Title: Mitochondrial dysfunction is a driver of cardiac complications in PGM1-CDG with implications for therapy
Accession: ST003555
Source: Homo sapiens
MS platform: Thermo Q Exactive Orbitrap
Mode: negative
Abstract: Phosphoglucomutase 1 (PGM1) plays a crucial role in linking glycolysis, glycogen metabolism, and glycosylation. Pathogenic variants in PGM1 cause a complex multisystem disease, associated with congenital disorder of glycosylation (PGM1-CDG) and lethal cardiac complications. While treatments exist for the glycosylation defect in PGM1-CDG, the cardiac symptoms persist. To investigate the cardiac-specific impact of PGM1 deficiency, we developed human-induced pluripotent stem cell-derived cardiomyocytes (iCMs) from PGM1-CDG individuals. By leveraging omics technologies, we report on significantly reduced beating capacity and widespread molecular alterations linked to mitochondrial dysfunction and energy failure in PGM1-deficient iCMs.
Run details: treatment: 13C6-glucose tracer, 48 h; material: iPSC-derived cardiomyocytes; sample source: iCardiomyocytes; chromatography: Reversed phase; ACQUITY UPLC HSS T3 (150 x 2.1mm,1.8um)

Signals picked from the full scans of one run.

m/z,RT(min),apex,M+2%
292.191,27.61,1.9e6,-
323.269,27.61,4.8e5,-
341.243,27.62,1.4e7,-
281.223,27.62,7.3e6,-
343.259,27.62,3.4e6,-
317.199,27.62,1.0e6,-
508.376,27.62,1.0e6,-
315.228,27.63,9.8e5,-
268.228,27.63,8.2e5,-
293.187,27.63,6.7e5,-
362.244,27.63,5.3e5,-
277.180,27.64,2.1e6,-
327.228,27.64,1.0e6,-
294.207,27.65,1.8e6,-
321.254,27.66,1.4e6,-
357.311,27.66,5.7e5,-
316.248,27.68,1.8e6,-
394.259,27.70,2.6e6,-
437.338,27.70,1.4e6,-
283.191,27.71,7.1e5,-
421.270,27.71,6.0e5,-
345.239,27.71,4.7e5,-
408.309,27.72,1.0e6,-
271.191,27.72,5.3e5,-
609.522,27.72,5.3e5,-
564.439,27.74,8.6e5,-
75.009,27.74,3.3e6,-
565.423,27.74,1.8e6,-
242.212,27.74,1.1e6,-
579.511,27.74,5.6e5,-
395.364,27.74,5.3e5,-
73.030,27.75,2.6e6,-
364.209,27.75,2.0e6,-
192.139,27.77,7.5e6,-
338.233,27.77,5.9e6,-
172.134,27.77,2.2e6,-
277.144,27.77,1.9e6,-
279.244,27.77,1.8e6,-
279.207,27.77,1.0e6,-
253.200,27.77,6.2e5,-
272.223,27.78,3.6e6,-
337.249,27.78,2.2e6,-
256.228,27.78,1.3e6,-
268.155,27.78,4.9e5,-
409.343,27.79,1.0e7,3
358.259,27.79,2.7e6,-
250.145,27.79,8.9e5,-
239.165,27.80,5.0e5,-
332.186,27.82,1.2e6,-
295.238,27.82,1.1e6,-
373.270,27.82,6.7e5,-
313.213,27.84,9.9e5,-
307.202,27.85,5.9e5,-
294.218,27.85,5.9e5,-
426.322,27.85,5.5e5,-
238.258,27.87,5.7e5,-
397.270,27.89,9.2e5,-
288.217,27.89,7.5e5,-
335.270,27.92,9.4e5,-
395.291,27.93,3.2e6,-
484.412,27.93,6.7e5,-
366.264,27.93,5.2e5,-
427.318,27.94,8.9e5,-
445.199,27.94,8.5e5,-
498.355,27.95,9.3e5,-
294.243,27.95,8.6e5,-
437.302,27.97,1.3e6,-
379.259,27.99,6.5e5,-
308.222,28.00,2.8e6,-
336.217,28.00,5.6e5,-
343.259,28.02,4.9e6,-
283.239,28.02,3.1e6,-
190.258,28.02,1.1e6,-
360.238,28.02,7.1e5,-
103.040,28.03,6.0e6,-
383.327,28.03,8.7e5,-
382.259,28.03,8.0e5,-
323.233,28.04,3.6e6,-
383.254,28.04,2.4e6,-
396.275,28.05,1.6e6,-
357.238,28.05,1.5e6,-
302.233,28.05,6.1e5,-
259.181,28.06,1.1e6,-
413.302,28.07,2.8e6,-
359.254,28.07,2.2e6,-
353.280,28.07,2.0e6,-
355.259,28.08,2.8e6,-
263.212,28.09,6.1e6,-
207.150,28.09,6.6e5,-
338.233,28.10,7.3e6,-
249.149,28.10,1.7e6,-
171.139,28.11,7.0e6,-
479.313,28.11,1.2e6,-
262.181,28.11,1.1e6,-
281.223,28.12,1.4e7,-
320.222,28.12,1.4e6,-
311.270,28.12,9.8e5,-
142.124,28.13,1.3e7,-
341.243,28.13,1.2e7,-
317.199,28.14,9.2e5,-
244.191,28.15,5.5e5,-
252.197,28.16,5.6e6,-
330.228,28.16,3.4e6,-
428.313,28.16,9.5e5,-
383.291,28.16,6.1e5,-
368.291,28.16,4.9e5,-
456.308,28.16,4.6e5,-
318.183,28.17,6.6e6,28
509.360,28.17,5.6e6,-
370.223,28.17,2.1e6,-
140.108,28.17,1.1e6,-
583.433,28.17,8.6e5,-
111.082,28.17,8.5e5,-
398.254,28.17,6.9e5,-
283.204,28.17,6.5e5,-
437.338,28.17,5.0e5,-
442.317,28.17,4.9e5,-
248.165,28.18,1.6e7,-
139.076,28.18,9.3e6,-
328.212,28.18,7.6e6,-
299.233,28.18,6.0e6,-
565.423,28.18,2.5e6,-
183.139,28.18,2.0e6,-
384.238,28.18,1.0e6,-
531.381,28.18,5.1e5,-
386.254,28.19,9.6e5,-
493.365,28.19,4.6e5,-
495.344,28.20,4.7e5,-
328.248,28.21,8.7e6,-
268.228,28.21,1.4e6,-
126.092,28.21,8.5e5,-
372.238,28.21,9.4e5,-
409.307,28.23,9.7e6,3
692.521,28.24,7.9e5,-
567.438,28.24,5.6e5,-
405.260,28.24,5.2e5,-
417.275,28.24,5.0e5,-
324.217,28.25,3.5e6,-
265.228,28.25,2.4e6,-
282.200,28.25,8.5e5,-
325.249,28.26,6.5e6,-
252.160,28.26,1.9e6,-
368.243,28.26,1.3e6,-
309.254,28.26,7.8e5,-
439.317,28.26,6.9e5,-
347.233,28.26,5.9e5,-
427.281,28.27,2.6e6,-
511.376,28.27,9.6e5,-
409.270,28.27,8.5e5,-
320.199,28.28,1.5e6,39
328.223,28.28,1.4e6,-
337.285,28.33,4.3e6,-
310.238,28.33,3.0e6,-
264.196,28.34,6.1e6,-
220.134,28.34,1.5e6,-
400.270,28.34,5.0e5,-
358.259,28.35,4.7e6,-
309.206,28.35,1.9e6,-
283.137,28.35,4.8e5,-
75.009,28.36,4.0e6,-
89.024,28.36,3.9e6,-
117.019,28.36,1.3e6,-
287.233,28.36,5.1e5,-
285.207,28.37,2.2e6,-
294.207,28.37,1.1e6,-
313.078,28.37,5.2e5,-
463.317,28.38,1.6e6,-
361.270,28.38,6.8e5,-
419.105,28.39,6.9e5,-
130.944,28.40,1.5e7,-
371.327,28.40,4.2e6,-
332.222,28.42,1.2e6,-
169.017,28.42,1.2e6,-
452.386,28.42,6.1e5,-
130.944,28.43,1.6e7,-
407.291,28.44,1.7e6,-
270.207,28.44,1.6e6,-
392.364,28.44,7.7e5,-
314.233,28.45,4.3e6,-
254.212,28.45,9.2e5,-
425.302,28.47,4.0e6,-
351.264,28.48,1.5e7,2
128.108,28.48,2.1e6,-
222.150,28.49,1.2e6,-
269.212,28.50,1.4e6,-
326.220,28.50,5.1e5,-
141.017,28.51,1.4e7,-
453.369,28.51,9.6e6,4
393.348,28.51,5.3e6,-
355.295,28.51,5.8e5,-
326.222,28.52,8.8e5,-
429.325,28.52,8.4e5,26
94.981,28.52,4.8e5,-
266.212,28.53,1.5e7,-
302.189,28.53,1.8e6,34
130.944,28.55,1.5e7,-
533.433,28.55,7.4e5,-
257.212,28.55,6.0e5,-
393.275,28.56,2.3e6,-
354.264,28.56,2.1e6,-
467.313,28.56,5.4e5,-
453.297,28.57,7.8e5,-
435.323,28.57,4.9e5,-
185.155,28.59,2.6e6,-
423.286,28.60,1.7e6,-
363.264,28.60,1.4e6,-
349.285,28.60,7.2e5,-
477.297,28.60,4.8e5,-
451.317,28.61,1.1e6,-
362.196,28.61,1.0e6,-
347.205,28.61,7.0e5,-
233.154,28.62,3.1e6,-
370.259,28.63,1.8e6,-
326.241,28.63,5.9e5,-
130.944,28.64,1.6e7,-
346.201,28.64,3.2e6,-
478.337,28.64,6.2e5,-
369.275,28.65,4.4e6,-
411.286,28.65,2.7e6,-
309.254,28.65,9.8e5,-
378.264,28.65,5.1e5,-
406.223,28.65,4.6e5,-
322.238,28.66,8.0e5,-
342.227,28.67,1.1e7,-
477.333,28.67,1.6e6,-
350.233,28.67,1.3e6,-
464.302,28.67,1.2e6,-
75.009,28.68,2.5e6,-
302.233,28.69,1.1e6,-
417.322,28.70,7.5e6,-
401.302,28.70,1.2e6,-
493.365,28.70,8.8e5,-
429.297,28.71,1.0e6,-
234.186,28.72,2.1e6,-
423.322,28.72,1.0e6,-
323.233,28.72,7.5e5,-
295.238,28.73,9.1e5,-
299.233,28.75,2.4e6,-
418.325,28.75,1.9e6,-
398.291,28.75,1.4e6,-
384.275,28.75,1.3e6,-
371.254,28.75,1.3e6,-
457.328,28.75,6.4e5,-
309.152,28.76,5.9e5,-
130.944,28.77,1.5e7,-
415.317,28.77,1.6e6,-
283.264,28.77,8.6e5,-
444.308,28.78,1.9e6,-
262.181,28.79,8.8e5,-
279.196,28.79,7.8e5,-
298.156,28.80,4.1e6,-
75.009,28.81,2.2e6,-
352.248,28.82,2.3e6,-
384.286,28.83,9.0e5,-
278.212,28.83,4.7e5,-
399.286,28.84,4.3e6,-
346.259,28.84,1.5e6,-
480.344,28.85,6.2e5,-
269.212,28.86,7.2e5,-
247.170,28.87,5.1e5,-
419.291,28.88,1.2e6,-
206.286,28.88,5.0e5,-
296.222,28.89,1.2e6,-
379.155,28.89,4.6e5,-
357.275,28.90,2.6e6,-
254.249,28.90,6.4e5,-
311.222,28.91,2.1e6,-
465.297,28.91,4.9e5,-
339.264,28.93,7.6e5,-
336.301,28.93,5.0e5,-
197.155,28.94,1.5e6,-
401.338,28.94,1.4e6,-
400.306,28.94,6.6e5,-
75.009,28.95,2.3e6,-
340.212,28.97,1.4e6,-
340.248,28.99,8.4e5,-
206.155,28.99,7.3e5,-
392.244,28.99,6.1e5,-
343.296,29.00,7.3e5,-
466.365,29.02,6.8e5,-
318.207,29.03,5.7e5,-
321.217,29.03,4.8e5,-
437.338,29.05,2.9e6,-
359.254,29.07,1.7e6,-
400.326,29.07,9.1e5,-
339.301,29.07,8.2e5,-
309.173,29.08,4.1e6,-
263.165,29.09,6.1e5,-
295.227,29.10,2.2e6,-
362.269,29.10,6.9e5,-
475.318,29.10,5.2e5,-
393.348,29.11,2.8e6,-
221.155,29.11,5.6e5,-
441.297,29.12,1.4e6,-
465.334,29.13,2.7e6,-
433.307,29.13,2.1e6,-
75.009,29.13,1.7e6,-
493.328,29.13,5.5e5,-
367.296,29.14,5.6e5,-
425.301,29.16,1.4e7,3
401.257,29.16,1.1e6,-
434.302,29.16,9.1e5,-
279.163,29.16,5.4e5,-
592.434,29.16,4.7e5,-
477.334,29.17,1.6e6,-
323.233,29.18,1.3e6,-
271.227,29.19,3.7e6,-
338.269,29.19,7.3e5,-
399.286,29.22,2.1e6,-
185.155,29.22,1.9e6,-
336.254,29.22,1.4e6,-
330.228,29.22,1.3e6,-
409.343,29.22,1.1e6,-
269.231,29.22,9.7e5,-
479.385,29.22,6.4e5,-
75.009,29.23,3.3e6,-
117.019,29.23,1.2e6,-
258.207,29.23,7.3e5,-
285.226,29.24,5.3e5,-
268.228,29.25,5.9e6,-
323.168,29.26,5.9e5,-
313.175,29.27,1.1e6,-
311.158,29.28,6.9e5,-
427.281,29.29,4.5e6,-
353.199,29.29,3.0e6,-
424.343,29.29,8.2e5,-
385.306,29.30,3.0e6,-
447.323,29.30,2.3e6,-
252.160,29.30,2.1e6,-
325.285,29.30,1.3e6,-
423.286,29.31,9.9e5,-
403.236,29.31,5.2e5,-
320.306,29.32,2.2e6,-
309.254,29.34,5.7e5,-
380.327,29.35,1.1e6,-
441.333,29.35,7.0e5,-
293.187,29.35,5.8e5,-
183.011,29.35,4.6e5,-
365.280,29.36,6.1e6,-
412.270,29.36,2.3e6,-
347.269,29.36,8.8e5,-
393.171,29.36,8.1e5,-
643.443,29.36,7.1e5,-
824.551,29.36,5.4e5,-
415.317,29.37,1.3e6,-
368.243,29.39,8.8e5,-
371.291,29.40,1.2e7,2
284.223,29.40,2.8e6,-
386.290,29.41,3.8e6,-
334.238,29.41,2.8e6,-
397.226,29.41,1.6e6,-
464.302,29.41,6.9e5,-
180.176,29.41,5.4e5,-
393.311,29.42,4.6e5,-
414.333,29.43,6.4e5,-
385.343,29.43,4.6e5,-
369.275,29.44,4.0e6,-
354.312,29.44,4.8e5,-
429.297,29.45,9.9e5,20
578.491,29.46,5.1e5,-
402.276,29.47,5.0e5,-
297.254,29.48,5.5e5,-
441.253,29.48,5.2e5,-
357.275,29.49,5.4e6,-
223.170,29.49,8.2e5,-
361.270,29.49,5.0e5,-
156.139,29.49,4.9e5,-
313.238,29.50,8.4e5,-
382.259,29.50,7.1e5,-
332.243,29.50,6.1e5,-
353.280,29.51,2.4e6,-
421.226,29.51,1.1e6,-
222.314,29.52,3.8e6,-
491.349,29.52,5.2e5,-
397.307,29.54,1.3e6,-
536.407,29.54,8.4e5,-
542.454,29.54,5.1e5,-
337.285,29.55,1.6e6,-
366.264,29.56,1.4e6,-
221.308,29.57,4.9e6,-
415.354,29.57,1.1e6,-
451.354,29.57,8.9e5,-
377.317,29.57,5.2e5,-
341.127,29.58,2.4e6,-
529.302,29.58,2.0e6,-
430.329,29.58,1.1e6,-
222.314,29.59,1.6e7,-
130.944,29.59,1.2e7,-
449.302,29.59,2.1e6,-
220.302,29.59,9.8e5,-
293.179,29.60,4.0e6,-
250.145,29.60,2.0e6,-
359.254,29.60,1.2e6,-
430.365,29.61,5.3e6,-
370.343,29.61,1.3e6,-
141.017,29.62,9.3e6,-
270.207,29.62,1.0e6,-
336.217,29.62,5.5e5,-
262.181,29.63,7.6e5,-
295.202,29.65,1.1e6,-
